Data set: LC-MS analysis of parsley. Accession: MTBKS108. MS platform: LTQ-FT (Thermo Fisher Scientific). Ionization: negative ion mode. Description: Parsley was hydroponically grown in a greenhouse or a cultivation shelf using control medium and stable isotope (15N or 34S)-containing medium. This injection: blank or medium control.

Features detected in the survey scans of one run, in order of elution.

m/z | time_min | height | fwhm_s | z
480.4528 | 101.77 | 7.5e3 | 42 | -
613.9121 | 101.77 | 6.7e3 | 30 | -
552.5192 | 101.77 | 5.2e3 | 47 | -
442.0174 | 101.77 | 4.7e3 | 40 | -
409.2763 | 101.77 | 4.7e3 | 47 | -
381.0528 | 101.77 | 3.9e3 | 52 | -
980.9401 | 101.77 | 3.7e3 | 67 | -
356.4672 | 101.77 | 3.5e3 | 42 | -
425.0196 | 101.77 | 3.4e3 | 12 | -
450.5081 | 101.77 | 3.3e3 | 310 | -
581.6213 | 101.81 | 6.2e3 | 12 | -
850.0333 | 101.81 | 4.4e3 | 22 | -
1348.9361 | 101.81 | 4.3e3 | 152 | -
340.2038 | 101.81 | 4.1e3 | 52 | -
789.3173 | 101.81 | 3.9e3 | 22 | -
581.5828 | 101.85 | 9.3e3 | 32 | -
650.0015 | 101.85 | 9.2e3 | 27 | -
409.2617 | 101.85 | 5.4e3 | 60 | -
454.2747 | 101.85 | 5.3e3 | 35 | -
482.1045 | 101.89 | 4.2e3 | 301 | -
736.7014 | 101.94 | 7.4e3 | 57 | -
297.2439 | 101.94 | 7.1e3 | 35 | -
517.2614 | 101.94 | 6.4e3 | 291 | -
480.4634 | 101.94 | 6.3e3 | 20 | -
846.0787 | 101.98 | 4.8e3 | 301 | -
1004.5586 | 101.98 | 4.3e3 | 55 | -
651.5574 | 101.98 | 3.6e3 | 107 | -
1120.6245 | 102.02 | 7.6e3 | 301 | -
1122.3724 | 102.02 | 6.1e3 | 298 | -
529.3179 | 102.02 | 5.8e3 | 20 | -
409.2708 | 102.02 | 4.7e3 | 50 | -
597.4018 | 102.02 | 3.5e3 | 30 | -
539.3959 | 102.06 | 4.3e3 | 177 | -
497.3966 | 102.06 | 4.2e3 | 15 | -
526.2006 | 102.10 | 8.4e3 | 30 | -
430.2167 | 102.10 | 4.3e3 | 30 | -
442.0108 | 102.10 | 4.1e3 | 50 | -
690.5895 | 102.10 | 3.6e3 | 57 | -
1129.4186 | 102.10 | 3.4e3 | 298 | -
443.2427 | 102.14 | 2.0e4 | 243 | 1
994.9385 | 102.14 | 1.6e4 | 243 | -
962.2547 | 102.14 | 8.9e3 | 304 | -
519.2154 | 102.14 | 7.6e3 | 304 | -
736.6820 | 102.14 | 7.0e3 | 47 | -
613.9035 | 102.14 | 6.8e3 | 47 | -
690.6404 | 102.14 | 6.5e3 | 47 | -
1105.0003 | 102.14 | 5.7e3 | 12 | -
518.4672 | 102.14 | 5.0e3 | 301 | -
299.2231 | 102.14 | 4.8e3 | 12 | -
789.2990 | 102.14 | 4.2e3 | 42 | -
583.4223 | 102.14 | 4.1e3 | 174 | -
573.3242 | 102.18 | 1.4e4 | 283 | 1
743.5085 | 102.18 | 1.1e4 | 231 | -
581.5993 | 102.18 | 1.1e4 | 45 | -
517.7212 | 102.18 | 9.3e3 | 301 | -
650.0184 | 102.18 | 8.4e3 | 7 | -
610.5718 | 102.18 | 5.1e3 | 304 | -
520.7183 | 102.18 | 3.5e3 | 301 | -
526.2187 | 102.23 | 6.4e3 | 17 | -
520.3411 | 102.23 | 5.4e3 | 72 | -
1125.8845 | 102.23 | 5.3e3 | 278 | -
509.3856 | 102.23 | 4.5e3 | 10 | -
615.7969 | 102.23 | 4.1e3 | 301 | -
497.3445 | 102.23 | 3.8e3 | 214 | -
480.4395 | 102.27 | 6.1e3 | 20 | -
585.3647 | 102.27 | 3.8e3 | 22 | -
721.6359 | 102.27 | 3.3e3 | 82 | -
453.2715 | 102.31 | 3.1e4 | 250 | -
526.1923 | 102.31 | 8.6e3 | 17 | -
567.4272 | 102.31 | 5.0e3 | 145 | -
467.3748 | 102.35 | 1.3e4 | 47 | -
565.5207 | 102.35 | 5.0e3 | 87 | -
607.5679 | 102.35 | 4.1e3 | 102 | 1
966.1305 | 102.35 | 3.9e3 | 301 | -
671.9693 | 102.35 | 3.7e3 | 301 | -
562.0766 | 102.39 | 6.2e3 | 301 | -
613.6962 | 102.39 | 4.1e3 | 304 | -
613.9340 | 102.43 | 6.2e3 | 12 | -
569.4430 | 102.43 | 3.9e3 | 37 | -
315.2546 | 102.43 | 3.4e3 | 142 | -
581.6146 | 102.48 | 1.1e4 | 15 | -
480.4666 | 102.48 | 7.5e3 | 22 | -
408.2690 | 102.48 | 7.3e3 | 47 | -
1105.0458 | 102.48 | 5.9e3 | 20 | -
468.3781 | 102.48 | 4.9e3 | 40 | -
577.5210 | 102.48 | 4.9e3 | 42 | -
845.0850 | 102.48 | 4.4e3 | 298 | -
964.8351 | 102.52 | 9.7e3 | 304 | -
562.9562 | 102.52 | 8.8e3 | 304 | -
967.4295 | 102.52 | 8.5e3 | 304 | -
477.3264 | 102.52 | 8.5e3 | 231 | -
674.4887 | 102.52 | 4.7e3 | 301 | -
559.4547 | 102.52 | 3.4e3 | 301 | -
581.6058 | 102.56 | 1.2e4 | 25 | -
526.2143 | 102.56 | 1.0e4 | 17 | -
612.6512 | 102.56 | 8.3e3 | 304 | -
736.6937 | 102.56 | 8.1e3 | 10 | -
480.4585 | 102.56 | 8.1e3 | 10 | -
613.9142 | 102.56 | 7.8e3 | 12 | -
748.6498 | 102.56 | 7.5e3 | 301 | -
552.5247 | 102.56 | 6.0e3 | 10 | -
442.0224 | 102.56 | 4.9e3 | 35 | -
409.2819 | 102.56 | 3.8e3 | 27 | -
480.8160 | 102.56 | 3.3e3 | 298 | -
581.5879 | 102.60 | 9.1e3 | 20 | -
650.0077 | 102.60 | 8.7e3 | 20 | -
482.4277 | 102.60 | 3.4e3 | 138 | -
505.3757 | 102.64 | 7.3e3 | 201 | -
480.4372 | 102.64 | 6.1e3 | 13 | -
442.0028 | 102.64 | 3.9e3 | 18 | -
445.2398 | 102.68 | 8.2e3 | 245 | -
454.2750 | 102.68 | 6.8e3 | 126 | -
444.2461 | 102.68 | 4.1e3 | 30 | -
581.4430 | 102.68 | 3.7e3 | 125 | -
626.9700 | 102.68 | 3.7e3 | 22 | -
666.0601 | 102.68 | 3.6e3 | 50 | -
519.3369 | 102.72 | 1.5e4 | 288 | -
581.5768 | 102.72 | 1.0e4 | 15 | -
526.1910 | 102.72 | 9.5e3 | 18 | -
649.9952 | 102.72 | 9.4e3 | 15 | -
613.8852 | 102.72 | 7.1e3 | 18 | -
736.6586 | 102.72 | 6.5e3 | 18 | -
299.2596 | 102.72 | 4.9e3 | 62 | -
537.4895 | 102.77 | 1.1e4 | 42 | 1
409.2957 | 102.77 | 3.7e3 | 20 | -
673.2267 | 102.81 | 5.5e3 | 304 | -
526.1790 | 102.81 | 3.4e3 | 15 | -
449.3132 | 102.81 | 3.4e3 | 38 | -
1094.9322 | 102.81 | 3.3e3 | 92 | -
581.6101 | 102.85 | 8.3e3 | 20 | -
757.5229 | 102.85 | 3.4e3 | 102 | -
253.2175 | 102.89 | 3.4e3 | 15 | -
742.5063 | 102.93 | 2.3e4 | 238 | -
325.2388 | 102.93 | 1.4e4 | 20 | -
736.7044 | 102.93 | 6.9e3 | 27 | -
613.9219 | 102.93 | 6.4e3 | 27 | -
480.4620 | 102.93 | 5.8e3 | 30 | -
552.5322 | 102.93 | 5.2e3 | 32 | -
733.5119 | 102.93 | 5.2e3 | 12 | -
457.3174 | 102.93 | 4.2e3 | 12 | -
967.8191 | 102.93 | 3.9e3 | 12 | -
493.3905 | 102.93 | 3.6e3 | 32 | -
689.5738 | 102.97 | 1.1e4 | 189 | -
843.1047 | 102.97 | 1.1e4 | 304 | -
463.2743 | 102.97 | 9.7e3 | 296 | -
650.0353 | 102.97 | 9.3e3 | 22 | -
526.2213 | 102.97 | 8.2e3 | 35 | -
379.1588 | 102.97 | 6.1e3 | 15 | -
675.7556 | 102.97 | 5.8e3 | 301 | -
483.7249 | 102.97 | 4.7e3 | 301 | -
480.4950 | 102.97 | 4.2e3 | 168 | -
562.5161 | 102.97 | 3.8e3 | 171 | -
744.5135 | 102.97 | 3.8e3 | 27 | -
567.4638 | 102.97 | 3.3e3 | 141 | -
761.5974 | 103.02 | 3.0e4 | 206 | -
955.8645 | 103.02 | 7.1e3 | 70 | -
520.3413 | 103.02 | 5.7e3 | 52 | -
920.8453 | 103.02 | 4.6e3 | 35 | -
1343.8981 | 103.02 | 4.5e3 | 255 | -
755.5668 | 103.02 | 4.0e3 | 164 | -
789.3055 | 103.02 | 3.5e3 | 35 | -
411.3486 | 103.06 | 2.3e4 | 20 | 1
408.2690 | 103.06 | 6.4e3 | 25 | -
850.0164 | 103.06 | 5.3e3 | 35 | -
481.3904 | 103.06 | 4.9e3 | 70 | -
581.6004 | 103.10 | 1.1e4 | 32 | -
526.2107 | 103.10 | 1.1e4 | 22 | -
455.3173 | 103.10 | 9.1e3 | 10 | -
613.9100 | 103.10 | 7.8e3 | 35 | -
690.6469 | 103.10 | 7.8e3 | 25 | -
480.4537 | 103.10 | 7.7e3 | 42 | -
1105.0049 | 103.10 | 6.4e3 | 37 | -
690.5779 | 103.10 | 5.8e3 | 113 | -
442.0181 | 103.10 | 5.3e3 | 35 | -
702.5426 | 103.10 | 5.0e3 | 105 | -
444.2454 | 103.10 | 4.5e3 | 15 | -
409.2750 | 103.10 | 4.2e3 | 17 | -
537.4165 | 103.10 | 3.8e3 | 67 | -
648.5325 | 103.10 | 3.5e3 | 15 | -
507.4790 | 103.10 | 3.3e3 | 45 | -
1044.9341 | 103.14 | 8.2e3 | 296 | -
747.0952 | 103.14 | 6.5e3 | 301 | -
625.4690 | 103.14 | 4.3e3 | 153 | -
715.6097 | 103.18 | 5.0e3 | 196 | -
479.8541 | 103.18 | 4.7e3 | 291 | -
409.2610 | 103.18 | 3.4e3 | 35 | -
552.5208 | 103.22 | 5.6e3 | 27 | -
513.3030 | 103.22 | 5.1e3 | 57 | -
581.5159 | 103.22 | 4.3e3 | 126 | -
765.5561 | 103.27 | 1.1e4 | 228 | -
1381.2450 | 103.27 | 7.4e3 | 42 | -
621.5472 | 103.27 | 4.2e3 | 45 | -
526.2280 | 103.27 | 3.5e3 | 18 | -
351.2546 | 103.31 | 8.3e3 | 13 | -
494.9700 | 103.31 | 6.8e3 | 53 | -
525.4169 | 103.31 | 6.4e3 | 160 | -
993.8371 | 103.31 | 4.2e3 | 51 | 1
754.5684 | 103.35 | 5.7e3 | 176 | -
437.3642 | 103.35 | 5.1e3 | 66 | -
409.2773 | 103.35 | 4.4e3 | 27 | -
526.2106 | 103.39 | 1.0e4 | 22 | -
469.3904 | 103.39 | 5.3e3 | 58 | -
744.9537 | 103.43 | 1.3e4 | 134 | -
537.3233 | 103.43 | 3.5e3 | 10 | -
650.0039 | 103.47 | 9.9e3 | 31 | -
581.5823 | 103.47 | 9.8e3 | 23 | -
526.1939 | 103.47 | 9.2e3 | 25 | -
613.8908 | 103.47 | 7.9e3 | 33 | -
736.6619 | 103.47 | 6.8e3 | 23 | -
690.6211 | 103.47 | 6.7e3 | 25 | -
511.4011 | 103.47 | 5.6e3 | 106 | -
552.5022 | 103.47 | 5.2e3 | 35 | -
849.9898 | 103.47 | 4.5e3 | 15 | -
442.0041 | 103.47 | 4.3e3 | 43 | -
635.5629 | 103.47 | 4.2e3 | 151 | -
680.9578 | 103.52 | 1.5e4 | 139 | -
526.1836 | 103.52 | 4.5e3 | 15 | -
480.9709 | 103.52 | 4.2e3 | 188 | -
1004.5293 | 103.52 | 3.6e3 | 23 | -
430.9741 | 103.56 | 2.5e4 | 73 | -
455.3749 | 103.56 | 1.1e4 | 43 | 1
944.9412 | 103.56 | 9.4e3 | 221 | -
1227.7459 | 103.56 | 3.7e3 | 13 | -
609.4745 | 103.56 | 3.3e3 | 238 | -
701.5401 | 103.60 | 8.8e3 | 199 | -
408.2689 | 103.60 | 6.5e3 | 36 | -
649.9877 | 103.60 | 5.5e3 | 18 | -
687.5618 | 103.60 | 5.2e3 | 48 | -
480.4336 | 103.60 | 3.8e3 | 38 | -
690.6099 | 103.60 | 3.4e3 | 15 | -
526.1856 | 103.64 | 6.0e3 | 18 | -
481.3329 | 103.64 | 5.9e3 | 10 | -
581.5721 | 103.64 | 5.9e3 | 18 | -
613.8792 | 103.64 | 4.1e3 | 26 | -
681.9614 | 103.64 | 3.3e3 | 91 | -
1104.9859 | 103.68 | 6.3e3 | 25 | -
520.3407 | 103.68 | 5.3e3 | 15 | -
502.2837 | 103.68 | 3.4e3 | 41 | -
526.2014 | 103.72 | 1.1e4 | 38 | -
736.6729 | 103.72 | 8.4e3 | 26 | -
690.6329 | 103.72 | 7.2e3 | 36 | -
581.5915 | 103.77 | 1.1e4 | 43 | -
480.4450 | 103.77 | 7.9e3 | 36 | -
613.9014 | 103.77 | 7.4e3 | 31 | -
555.3852 | 103.77 | 5.1e3 | 38 | -
483.0755 | 103.77 | 4.4e3 | 301 | -
920.8350 | 103.77 | 3.6e3 | 15 | -
409.2698 | 103.77 | 3.6e3 | 86 | -
850.0085 | 103.81 | 5.6e3 | 33 | -
1067.8519 | 103.81 | 5.1e3 | 126 | -
526.2082 | 103.85 | 7.9e3 | 18 | -
565.3426 | 103.85 | 6.1e3 | 191 | -
495.4061 | 103.85 | 4.7e3 | 76 | -
789.3012 | 103.85 | 3.4e3 | 16 | -
751.5689 | 103.90 | 2.7e4 | 199 | -
1381.2336 | 103.90 | 7.4e3 | 21 | -
495.3468 | 103.90 | 7.3e3 | 278 | 1
480.4506 | 103.90 | 6.3e3 | 21 | -
552.5170 | 103.90 | 5.5e3 | 31 | -
1105.0048 | 103.90 | 5.4e3 | 11 | -
509.4219 | 103.90 | 4.8e3 | 36 | -
1227.7708 | 103.90 | 3.8e3 | 23 | -
677.6100 | 103.90 | 3.4e3 | 38 | -
439.3799 | 103.95 | 9.0e3 | 31 | 1
1002.8675 | 103.95 | 8.2e3 | 174 | -
1354.0132 | 103.95 | 3.9e3 | 189 | -
444.2461 | 103.99 | 3.5e3 | 56 | -
581.6110 | 104.03 | 1.1e4 | 23 | -
526.2211 | 104.03 | 1.0e4 | 23 | -
650.0347 | 104.03 | 9.6e3 | 23 | -
480.4637 | 104.03 | 7.9e3 | 20 | -
1381.2876 | 104.03 | 7.4e3 | 48 | -
736.7044 | 104.03 | 7.3e3 | 23 | -
613.9244 | 104.03 | 6.7e3 | 16 | -
690.6609 | 104.03 | 6.5e3 | 18 | -
408.2690 | 104.03 | 5.9e3 | 21 | -
850.0413 | 104.03 | 4.8e3 | 18 | -
552.5325 | 104.03 | 4.8e3 | 16 | -
409.2863 | 104.03 | 4.2e3 | 18 | -
789.3201 | 104.03 | 3.6e3 | 25 | -
381.0590 | 104.03 | 3.4e3 | 15 | -
677.0271 | 104.07 | 6.8e3 | 304 | -
575.3214 | 104.07 | 6.0e3 | 286 | -
442.0270 | 104.07 | 4.5e3 | 25 | -
502.3045 | 104.07 | 3.4e3 | 18 | -
650.0253 | 104.11 | 7.2e3 | 43 | -
520.3416 | 104.11 | 6.1e3 | 74 | -
581.5997 | 104.15 | 9.0e3 | 13 | -
480.4508 | 104.15 | 5.8e3 | 8 | -
736.6907 | 104.15 | 5.7e3 | 25 | -
690.6480 | 104.15 | 5.6e3 | 18 | -
581.5804 | 104.20 | 8.4e3 | 10 | -
955.8650 | 104.20 | 7.6e3 | 94 | -
526.1928 | 104.20 | 7.6e3 | 28 | -
736.6628 | 104.20 | 6.3e3 | 20 | -
430.2174 | 104.20 | 5.6e3 | 81 | -
480.4394 | 104.20 | 5.5e3 | 20 | -
552.5027 | 104.20 | 4.7e3 | 18 | -
483.4059 | 104.20 | 4.6e3 | 25 | -
613.9135 | 104.24 | 7.7e3 | 43 | -
380.3175 | 104.24 | 6.1e3 | 15 | -
409.2813 | 104.24 | 4.4e3 | 23 | -
405.2654 | 104.24 | 3.8e3 | 15 | -
1018.8581 | 104.24 | 3.6e3 | 103 | -
513.4168 | 104.24 | 3.3e3 | 126 | -
999.8274 | 104.28 | 4.5e3 | 169 | -
581.6281 | 104.28 | 4.4e3 | 23 | -
1068.8545 | 104.28 | 4.2e3 | 106 | -
480.4777 | 104.28 | 4.2e3 | 28 | -
381.3380 | 104.32 | 1.1e4 | 25 | 1
1016.8539 | 104.32 | 9.4e3 | 141 | -
425.3642 | 104.32 | 9.3e3 | 23 | 1
449.3131 | 104.32 | 4.0e3 | 116 | -
539.4324 | 104.32 | 3.7e3 | 55 | -
678.5534 | 104.36 | 4.1e4 | 214 | -
690.6319 | 104.36 | 5.7e3 | 18 | -
442.0108 | 104.36 | 4.8e3 | 18 | -
480.4538 | 104.36 | 3.9e3 | 13 | -
762.6004 | 104.41 | 1.3e4 | 211 | 1
526.2023 | 104.41 | 9.2e3 | 25 | -
613.9023 | 104.41 | 7.3e3 | 33 | -
736.6759 | 104.41 | 6.7e3 | 13 | -
1004.5446 | 104.41 | 4.2e3 | 15 | -
1227.7648 | 104.41 | 4.1e3 | 15 | -
502.2837 | 104.41 | 3.4e3 | 20 | -
579.5366 | 104.45 | 4.7e3 | 55 | -
313.2389 | 104.45 | 3.4e3 | 20 | -
351.2215 | 104.49 | 6.8e3 | 76 | -
989.8356 | 104.53 | 3.0e4 | 161 | -
581.6149 | 104.53 | 1.1e4 | 23 | -
650.0435 | 104.53 | 9.6e3 | 23 | -
526.2284 | 104.53 | 9.0e3 | 28 | -
613.9254 | 104.53 | 7.3e3 | 35 | -
583.3535 | 104.53 | 4.5e3 | 156 | -
677.5499 | 104.57 | 1.1e5 | 214 | -
752.5719 | 104.57 | 1.4e4 | 184 | -
502.3044 | 104.57 | 3.6e3 | 28 | -
681.5534 | 104.57 | 3.5e3 | 45 | -
650.0637 | 104.62 | 6.6e3 | 20 | -
736.7344 | 104.62 | 4.3e3 | 18 | -
469.3907 | 104.62 | 4.0e3 | 30 | -
1348.9368 | 104.62 | 3.7e3 | 38 | -
778.5875 | 104.66 | 8.2e3 | 134 | 1
600.3432 | 104.66 | 4.2e3 | 121 | -
953.8586 | 104.70 | 3.5e4 | 199 | 1
641.5739 | 104.70 | 1.0e4 | 219 | -
755.5275 | 104.70 | 6.1e3 | 191 | -
539.4688 | 104.70 | 3.5e3 | 38 | -
687.5780 | 104.74 | 2.3e5 | 248 | 1
715.5921 | 104.74 | 3.2e4 | 221 | 1
593.3551 | 104.74 | 3.3e3 | 50 | -
679.5468 | 104.78 | 3.8e4 | 233 | 1
581.6257 | 104.78 | 1.0e4 | 15 | -
613.9382 | 104.78 | 6.4e3 | 15 | -
1105.0694 | 104.78 | 5.6e3 | 15 | -
766.5589 | 104.78 | 5.4e3 | 176 | -
690.6787 | 104.78 | 5.4e3 | 13 | -
581.5161 | 104.78 | 4.3e3 | 35 | -
552.5488 | 104.78 | 4.3e3 | 20 | -
880.9457 | 104.78 | 4.2e3 | 141 | -
677.5331 | 104.78 | 3.9e3 | 25 | -
1004.6160 | 104.78 | 3.5e3 | 23 | -
704.5687 | 104.83 | 1.8e4 | 144 | 1
753.5650 | 104.83 | 1.2e4 | 201 | -
526.2377 | 104.83 | 8.9e3 | 23 | -
736.7246 | 104.83 | 6.3e3 | 15 | -
1018.8546 | 104.83 | 3.9e3 | 23 | -
481.4268 | 104.83 | 3.3e3 | 69 | -
429.2139 | 104.87 | 2.9e4 | 230 | -
990.8384 | 104.87 | 2.1e4 | 176 | 1
581.6348 | 104.87 | 9.7e3 | 8 | -
408.2690 | 104.91 | 3.6e3 | 40 | -
553.4482 | 104.91 | 3.4e3 | 246 | -
999.8638 | 104.95 | 1.1e5 | 199 | 1
581.5908 | 104.95 | 6.0e3 | 13 | -
526.2150 | 105.00 | 1.1e4 | 15 | -
690.6449 | 105.00 | 7.1e3 | 16 | -
526.2061 | 105.00 | 5.7e3 | 10 | -
1004.5609 | 105.00 | 4.0e3 | 8 | -
650.0207 | 105.04 | 1.1e4 | 21 | -
613.9123 | 105.04 | 8.7e3 | 5 | -
1381.2530 | 105.04 | 7.7e3 | 24 | -
552.5194 | 105.04 | 6.6e3 | 15 | -
920.8509 | 105.04 | 4.4e3 | 14 | -
1227.7860 | 105.04 | 4.0e3 | 14 | -
789.3058 | 105.04 | 3.5e3 | 16 | -
1088.7964 | 105.08 | 1.1e4 | 11 | 1
575.1251 | 105.14 | 1.3e4 | 9 | -
547.0938 | 105.14 | 1.2e4 | 9 | -
867.0031 | 105.14 | 7.4e3 | 9 | -
401.1636 | 105.14 | 6.1e3 | 9 | -
597.0922 | 105.14 | 4.6e3 | 9 | -
693.0232 | 105.14 | 4.2e3 | 11 | -
1465.9702 | 105.14 | 3.6e3 | 11 | 1
650.0476 | 105.14 | 3.4e3 | 20 | -
721.0538 | 105.14 | 3.3e3 | 9 | -
190.9284 | 105.18 | 2.0e4 | 13 | -
334.8636 | 105.18 | 1.3e4 | 17 | 1
772.6531 | 105.18 | 4.7e3 | 13 | 1
625.6412 | 105.18 | 4.5e3 | 14 | -
